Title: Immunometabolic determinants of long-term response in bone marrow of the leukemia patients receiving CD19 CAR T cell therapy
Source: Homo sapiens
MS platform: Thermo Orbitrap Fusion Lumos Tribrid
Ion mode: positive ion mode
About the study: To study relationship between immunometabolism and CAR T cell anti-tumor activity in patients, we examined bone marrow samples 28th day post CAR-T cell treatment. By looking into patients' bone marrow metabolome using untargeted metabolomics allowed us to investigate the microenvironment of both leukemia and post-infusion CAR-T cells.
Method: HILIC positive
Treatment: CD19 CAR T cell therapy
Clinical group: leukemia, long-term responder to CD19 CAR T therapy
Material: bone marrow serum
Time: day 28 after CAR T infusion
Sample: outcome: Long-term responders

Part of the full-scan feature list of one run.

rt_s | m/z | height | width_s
453 | 476.0464 | 1.7e6 | 3
453 | 558.0492 | 1.0e6 | 3
453 | 186.9876 | 6.2e5 | 8
453 | 640.0527 | 3.3e5 | 2
453 | 311.0093 | 3.1e5 | 6
453 | 188.0681 | 2.5e5 | 2
453 | 310.2354 | 1.6e5 | 18
453 | 230.0377 | 1.7e6 | 4
453 | 104.0707 | 1.3e6 | 4
453 | 140.0682 | 5.0e5 | 13
454 | 313.2351 | 7.5e5 | 33
454 | 292.0684 | 6.0e5 | 3
454 | 396.0529 | 4.6e5 | 3
454 | 269.0120 | 4.5e5 | 4
454 | 300.1207 | 3.6e5 | 26
454 | 316.1157 | 3.6e5 | 20
454 | 399.1483 | 2.1e5 | 27
454 | 273.1672 | 2.0e5 | 27
454 | 305.1572 | 1.9e5 | 8
455 | 437.0231 | 9.6e5 | 3
455 | 116.0706 | 9.0e5 | 15
455 | 249.0260 | 7.5e5 | 3
455 | 194.1174 | 5.2e5 | 9
455 | 166.0166 | 4.1e5 | 2
455 | 261.1311 | 3.9e5 | 35
455 | 519.0256 | 3.5e5 | 3
455 | 246.9634 | 2.8e5 | 6
455 | 307.0316 | 1.1e6 | 2
455 | 118.0862 | 6.8e5 | 12
455 | 144.1019 | 2.7e5 | 5
455 | 228.9974 | 1.9e5 | 5
456 | 348.9860 | 1.3e6 | 2
456 | 430.9889 | 6.3e5 | 2
456 | 512.9903 | 3.2e5 | 2
456 | 245.1067 | 3.0e5 | 5
456 | 104.9965 | 3.9e5 | 10
456 | 118.9715 | 2.5e5 | 18
457 | 597.0106 | 1.7e6 | 5
457 | 374.9626 | 5.8e5 | 10
457 | 679.0131 | 5.4e5 | 4
457 | 282.9777 | 4.5e5 | 11
457 | 349.0918 | 3.7e5 | 5
457 | 456.9656 | 3.5e5 | 8
457 | 322.9702 | 3.3e5 | 18
457 | 408.9600 | 2.9e5 | 10
457 | 371.0735 | 2.1e5 | 2
457 | 463.0152 | 1.6e5 | 4
458 | 327.2507 | 3.6e5 | 32
458 | 176.1282 | 5.5e5 | 4
458 | 198.1100 | 4.0e5 | 4
459 | 271.0024 | 7.2e5 | 8
459 | 83.0604 | 4.6e5 | 17
459 | 251.1367 | 4.4e5 | 16
459 | 170.0246 | 3.3e5 | 4
459 | 245.9478 | 1.7e6 | 4
459 | 267.9300 | 1.7e6 | 3
459 | 298.0252 | 1.2e6 | 4
459 | 349.9327 | 7.7e5 | 3
459 | 90.0549 | 5.3e5 | 3
459 | 223.9659 | 4.9e5 | 3
459 | 431.9359 | 3.7e5 | 3
459 | 144.0090 | 3.6e5 | 3
459 | 462.0308 | 3.0e5 | 4
459 | 219.0106 | 2.4e5 | 3
459 | 117.0653 | 2.0e5 | 3
459 | 148.0427 | 2.0e5 | 5
459 | 513.9385 | 1.7e5 | 3
459 | 271.9729 | 1.7e5 | 18
459 | 165.9909 | 1.7e5 | 3
459 | 269.9253 | 1.6e5 | 3
460 | 217.1047 | 1.4e6 | 30
460 | 134.0188 | 1.2e6 | 3
460 | 173.0785 | 8.6e5 | 39
460 | 213.0110 | 3.6e5 | 3
460 | 380.0279 | 3.4e5 | 3
460 | 191.0291 | 3.0e5 | 2
460 | 216.0219 | 2.7e5 | 4
460 | 341.2661 | 2.5e5 | 31
460 | 120.0114 | 2.0e5 | 3
460 | 295.0142 | 1.9e5 | 2
460 | 252.1570 | 1.9e5 | 25
460 | 544.0338 | 1.7e5 | 2
460 | 187.0082 | 1.6e5 | 3
460 | 344.9845 | 4.8e5 | 19
461 | 241.1547 | 2.9e5 | 27
462 | 325.0359 | 4.0e5 | 4
462 | 161.0297 | 1.2e6 | 5
462 | 139.0478 | 6.6e5 | 5
462 | 186.9854 | 3.3e5 | 5
462 | 243.0330 | 3.2e5 | 4
462 | 104.9880 | 2.2e5 | 3
463 | 104.0707 | 4.1e5 | 5
463 | 125.1073 | 5.6e5 | 18
463 | 81.0447 | 3.4e5 | 22
463 | 426.9876 | 2.1e5 | 18
463 | 192.1230 | 1.9e5 | 4
463 | 214.1050 | 1.6e5 | 4
464 | 262.9817 | 5.5e5 | 19
464 | 178.2900 | 3.0e5 | 2
464 | 118.0862 | 8.8e5 | 14
464 | 140.0931 | 3.5e5 | 9
465 | 74.0964 | 7.8e5 | 11
466 | 225.1211 | 6.0e5 | 4
466 | 247.1031 | 2.1e5 | 4
466 | 203.1390 | 1.3e6 | 4
466 | 128.9535 | 1.1e6 | 15
467 | 118.1226 | 3.4e5 | 30
467 | 158.9641 | 2.1e5 | 25
467 | 186.1491 | 1.8e5 | 6
468 | 125.1073 | 6.6e5 | 6
469 | 80.9478 | 2.9e5 | 15
469 | 153.0635 | 2.1e5 | 27
469 | 139.1230 | 2.8e5 | 18
470 | 74.0964 | 9.5e5 | 5
470 | 81.0447 | 3.8e5 | 6
470 | 110.0270 | 5.4e5 | 3
470 | 160.1332 | 4.0e5 | 4
470 | 153.9910 | 3.9e5 | 3
470 | 130.1590 | 1.9e5 | 30
470 | 235.9942 | 1.7e5 | 3
472 | 80.1310 | 1.2e6 | 5
473 | 125.1073 | 7.0e5 | 5
473 | 532.2513 | 2.5e5 | 14
473 | 180.9785 | 2.3e5 | 19
473 | 198.0873 | 2.3e5 | 4
473 | 302.9397 | 1.8e5 | 9
473 | 199.0012 | 2.5e5 | 18
473 | 377.1664 | 1.8e5 | 16
474 | 103.0381 | 3.1e5 | 4
474 | 306.0487 | 1.8e5 | 3
474 | 202.2165 | 1.7e5 | 28
475 | 348.1005 | 3.1e5 | 2
475 | 147.0029 | 2.7e5 | 21
475 | 171.1492 | 1.9e5 | 20
475 | 266.0975 | 1.8e6 | 4
475 | 125.0209 | 1.4e6 | 3
475 | 298.0251 | 1.1e6 | 5
475 | 216.0219 | 6.7e5 | 5
475 | 409.0546 | 2.4e5 | 4
475 | 340.0357 | 1.7e5 | 2
476 | 327.0514 | 9.1e5 | 5
476 | 200.0682 | 5.5e5 | 5
476 | 159.9180 | 3.2e5 | 5
476 | 126.1365 | 1.8e6 | 34
476 | 345.1994 | 1.3e6 | 3
476 | 161.8289 | 4.5e5 | 5
477 | 176.0294 | 1.4e6 | 4
477 | 245.0486 | 9.0e5 | 5
477 | 85.0284 | 6.5e5 | 5
477 | 162.3974 | 4.7e5 | 5
477 | 287.0592 | 4.3e5 | 3
477 | 369.0618 | 4.2e5 | 3
477 | 164.3520 | 4.1e5 | 5
477 | 176.1283 | 4.0e5 | 4
477 | 189.1234 | 2.4e5 | 6
477 | 160.0972 | 2.1e5 | 6
477 | 258.0327 | 2.0e5 | 5
477 | 86.0600 | 7.5e5 | 5
477 | 211.1052 | 2.2e5 | 4
477 | 241.1549 | 1.7e5 | 10
478 | 178.2885 | 8.7e5 | 5
478 | 147.0764 | 4.8e5 | 5
479 | 287.0704 | 1.1e6 | 3
479 | 118.0862 | 7.0e5 | 19
479 | 398.1001 | 3.0e5 | 2
479 | 387.0507 | 2.2e5 | 4
480 | 114.0661 | 8.7e5 | 3
480 | 440.1218 | 3.4e5 | 3
480 | 285.1284 | 1.9e6 | 3
480 | 133.0736 | 1.6e6 | 4
480 | 438.1797 | 6.7e5 | 3
480 | 460.1617 | 5.1e5 | 3
480 | 482.1434 | 4.6e5 | 3
480 | 170.0326 | 3.4e5 | 3
480 | 155.0559 | 2.4e5 | 3
481 | 210.0849 | 1.0e6 | 5
481 | 146.0924 | 3.2e5 | 5
481 | 171.0765 | 2.3e5 | 4
482 | 258.0439 | 4.4e5 | 5
482 | 132.1016 | 5.2e5 | 3
482 | 218.9877 | 1.7e5 | 3
483 | 232.0670 | 2.2e5 | 4
484 | 268.9985 | 1.9e6 | 8
484 | 172.1332 | 1.2e6 | 5
484 | 124.0869 | 5.5e5 | 6
484 | 128.9534 | 5.1e5 | 2
484 | 144.1017 | 2.6e5 | 2
484 | 351.0014 | 1.6e5 | 8
484 | 217.1047 | 1.2e6 | 29
484 | 140.0019 | 5.4e5 | 23
485 | 173.0784 | 5.0e5 | 29
485 | 278.1387 | 4.0e5 | 32
485 | 341.2662 | 1.7e5 | 19
485 | 226.9880 | 1.7e5 | 6
485 | 158.9640 | 1.6e5 | 8
486 | 144.1019 | 7.1e5 | 3
486 | 532.2515 | 4.5e5 | 27
486 | 244.9541 | 2.0e5 | 6
486 | 250.1779 | 2.0e5 | 26
486 | 128.9535 | 5.5e5 | 3
